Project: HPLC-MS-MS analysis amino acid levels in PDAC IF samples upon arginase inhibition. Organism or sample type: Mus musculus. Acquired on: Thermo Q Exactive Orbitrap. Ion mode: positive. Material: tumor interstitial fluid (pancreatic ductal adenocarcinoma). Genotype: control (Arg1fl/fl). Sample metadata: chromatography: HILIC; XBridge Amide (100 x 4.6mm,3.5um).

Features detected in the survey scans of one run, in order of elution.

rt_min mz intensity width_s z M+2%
6.46 372.2960 3.0e4 7 - -
6.48 154.0973 7.6e5 8 1 -
6.48 167.0791 4.4e5 10 - -
6.48 379.1272 4.1e5 8 1 -
6.48 184.0564 3.4e5 19 1 14
6.48 396.1541 1.5e5 8 - -
6.48 288.1776 1.3e5 10 - -
6.48 384.3941 1.3e5 10 1 -
6.48 277.1044 1.1e5 30 - -
6.48 172.1973 8.1e4 8 - -
6.48 225.0829 8.0e4 19 - -
6.48 142.1589 7.9e4 8 - -
6.48 217.1042 7.7e4 33 - -
6.48 220.0442 7.4e4 14 - -
6.48 185.0513 6.6e4 9 - -
6.48 356.3624 6.2e4 7 - -
6.48 217.0161 3.7e4 14 - -
6.48 465.2604 3.3e4 20 - -
6.48 219.0794 3.3e4 6 - -
6.48 186.1121 3.1e4 17 - -
6.48 235.1184 2.9e4 6 - -
6.48 284.1851 2.8e4 12 - -
6.50 267.2064 2.7e5 9 1 -
6.50 154.2152 1.5e5 27 - -
6.50 239.0501 8.1e4 13 - -
6.50 362.2529 5.9e4 8 - -
6.50 171.2245 5.6e4 8 - -
6.50 170.0922 4.5e4 9 - -
6.50 140.0817 4.2e4 15 - -
6.50 194.9953 3.8e4 10 - -
6.50 304.2476 3.2e4 7 - -
6.50 61.0479 2.7e4 63 - -
6.50 231.2177 2.6e4 23 - -
6.53 241.0604 3.0e5 14 1 -
6.53 240.0031 2.5e5 9 1 -
6.53 319.1633 1.3e5 7 - -
6.53 160.1807 9.9e4 26 - -
6.53 314.2796 9.8e4 6 - -
6.53 190.1436 9.5e4 17 - -
6.53 179.0079 8.2e4 10 - -
